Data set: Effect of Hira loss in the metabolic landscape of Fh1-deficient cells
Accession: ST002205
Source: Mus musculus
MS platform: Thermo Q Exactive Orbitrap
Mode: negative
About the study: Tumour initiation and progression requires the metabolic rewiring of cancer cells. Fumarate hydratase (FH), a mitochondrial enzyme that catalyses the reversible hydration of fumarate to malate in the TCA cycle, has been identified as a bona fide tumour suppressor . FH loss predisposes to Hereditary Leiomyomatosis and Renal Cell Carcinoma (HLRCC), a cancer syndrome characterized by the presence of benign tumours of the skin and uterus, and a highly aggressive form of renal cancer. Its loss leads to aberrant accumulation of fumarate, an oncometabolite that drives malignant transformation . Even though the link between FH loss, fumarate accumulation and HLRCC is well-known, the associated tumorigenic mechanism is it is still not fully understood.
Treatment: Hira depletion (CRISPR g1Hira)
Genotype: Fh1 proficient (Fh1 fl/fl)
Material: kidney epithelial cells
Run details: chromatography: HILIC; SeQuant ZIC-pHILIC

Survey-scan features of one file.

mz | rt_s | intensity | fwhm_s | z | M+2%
143.108 | 491 | 1.9e6 | 53 | - | -
166.055 | 493 | 1.4e7 | 111 | - | -
157.124 | 493 | 2.1e6 | 13 | - | -
246.058 | 494 | 3.3e6 | 5 | - | -
134.895 | 494 | 2.9e6 | 5 | - | -
139.007 | 495 | 3.1e6 | 21 | - | -
157.124 | 498 | 2.1e6 | 30 | - | -
245.115 | 498 | 1.3e6 | 14 | 1 | -
369.122 | 499 | 1.7e6 | 42 | - | -
245.044 | 501 | 1.6e7 | 12 | 1 | 2
113.025 | 506 | 2.4e6 | 20 | - | -
349.162 | 508 | 2.0e6 | 38 | 1 | -
71.014 | 508 | 1.4e6 | 14 | - | -
283.030 | 508 | 1.3e6 | 39 | - | -
179.056 | 509 | 6.3e6 | 44 | 1 | -
359.120 | 509 | 1.9e6 | 21 | 1 | -
361.008 | 509 | 1.8e6 | 36 | - | -
119.035 | 511 | 1.9e6 | 47 | - | -
94.981 | 512 | 3.0e6 | 16 | - | -
191.068 | 513 | 1.2e6 | 15 | - | -
71.014 | 516 | 1.3e6 | 6 | - | -
258.983 | 516 | 1.2e6 | 50 | - | -
215.033 | 518 | 4.4e7 | 45 | 1 | 35
119.054 | 518 | 4.2e6 | 6 | - | -
96.970 | 518 | 1.7e6 | 17 | - | -
170.997 | 519 | 3.4e6 | 76 | - | -
118.051 | 521 | 1.1e8 | 14 | 1 | 1
298.115 | 521 | 7.4e7 | 16 | 1 | 2
306.101 | 521 | 6.3e6 | 13 | 1 | -
72.009 | 521 | 2.0e6 | 13 | - | -
101.024 | 521 | 1.6e6 | 12 | - | -
305.105 | 521 | 1.6e6 | 14 | - | -
329.140 | 521 | 1.3e6 | 15 | - | -
367.106 | 523 | 3.8e7 | 30 | 1 | 3
366.110 | 523 | 9.7e6 | 31 | - | -
94.981 | 523 | 2.8e6 | 20 | - | -
242.052 | 523 | 1.9e6 | 50 | - | -
260.981 | 523 | 1.2e6 | 47 | - | -
195.051 | 525 | 1.3e7 | 18 | 1 | -
139.007 | 525 | 4.7e6 | 43 | - | -
140.072 | 525 | 2.7e6 | 62 | - | -
131.046 | 525 | 2.1e6 | 13 | 1 | -
311.110 | 525 | 1.2e6 | 13 | 1 | -
113.025 | 526 | 2.5e6 | 6 | 1 | -
383.101 | 526 | 2.0e6 | 22 | 1 | -
547.170 | 528 | 4.6e6 | 28 | 1 | -
161.046 | 528 | 3.3e6 | 105 | - | -
143.035 | 528 | 1.5e6 | 61 | - | -
546.174 | 528 | 1.2e6 | 27 | - | -
89.024 | 529 | 5.5e6 | 44 | 1 | -
71.014 | 531 | 1.4e6 | 28 | - | -
101.061 | 535 | 2.3e6 | 5 | - | -
171.007 | 536 | 3.5e6 | 16 | - | -
304.071 | 538 | 7.9e6 | 16 | 1 | 5
130.051 | 540 | 2.4e6 | 15 | - | -
335.096 | 540 | 1.8e6 | 16 | - | -
171.139 | 540 | 1.7e6 | 301 | - | -
101.024 | 540 | 1.5e6 | 10 | - | -
124.008 | 541 | 2.0e8 | 15 | 1 | 5
249.023 | 541 | 6.1e6 | 10 | 1 | 9
125.011 | 541 | 4.5e6 | 14 | - | -
157.124 | 541 | 2.1e6 | 66 | - | -
125.007 | 541 | 1.5e6 | 16 | - | -
165.020 | 542 | 1.7e6 | 23 | 1 | -
139.007 | 543 | 2.5e6 | 12 | - | -
101.061 | 544 | 2.3e6 | 23 | - | -
121.030 | 544 | 1.2e6 | 142 | - | -
88.040 | 546 | 2.4e7 | 7 | 1 | -
381.111 | 546 | 2.9e6 | 14 | 1 | -
130.062 | 547 | 4.0e6 | 12 | 1 | -
184.062 | 547 | 1.3e6 | 110 | 1 | -
88.040 | 548 | 2.5e7 | 8 | 1 | -
140.072 | 548 | 3.4e6 | 86 | - | -
305.046 | 548 | 1.9e6 | 48 | 1 | -
387.166 | 549 | 1.6e6 | 9 | 1 | -
171.007 | 551 | 2.3e7 | 14 | 1 | 1
256.096 | 551 | 3.4e6 | 14 | 1 | 2
318.097 | 552 | 2.7e7 | 14 | 1 | 2
197.022 | 552 | 3.0e6 | 14 | 1 | -
299.102 | 552 | 1.6e6 | 12 | 1 | -
334.126 | 552 | 1.1e6 | 10 | 1 | -
154.062 | 556 | 3.0e7 | 30 | 1 | 1
143.108 | 556 | 1.8e6 | 54 | - | -
161.057 | 559 | 1.4e6 | 14 | 1 | -
101.061 | 564 | 2.2e6 | 13 | - | -
281.978 | 565 | 2.4e6 | 12 | - | -
108.013 | 565 | 2.2e6 | 9 | 1 | 5
288.121 | 569 | 1.7e6 | 12 | 1 | -
94.981 | 571 | 4.4e6 | 39 | - | -
172.958 | 572 | 1.8e6 | 15 | - | -
231.099 | 573 | 1.5e6 | 14 | 1 | -
147.030 | 575 | 1.6e6 | 59 | - | -
101.061 | 578 | 2.4e6 | 7 | - | -
115.077 | 583 | 2.6e6 | 92 | - | -
145.067 | 583 | 2.5e6 | 11 | - | -
145.056 | 583 | 2.3e6 | 10 | - | -
145.054 | 583 | 1.2e6 | 11 | - | -
291.132 | 584 | 5.7e6 | 13 | 1 | 1
356.151 | 584 | 4.8e6 | 15 | - | -
125.036 | 584 | 2.4e6 | 6 | 1 | -
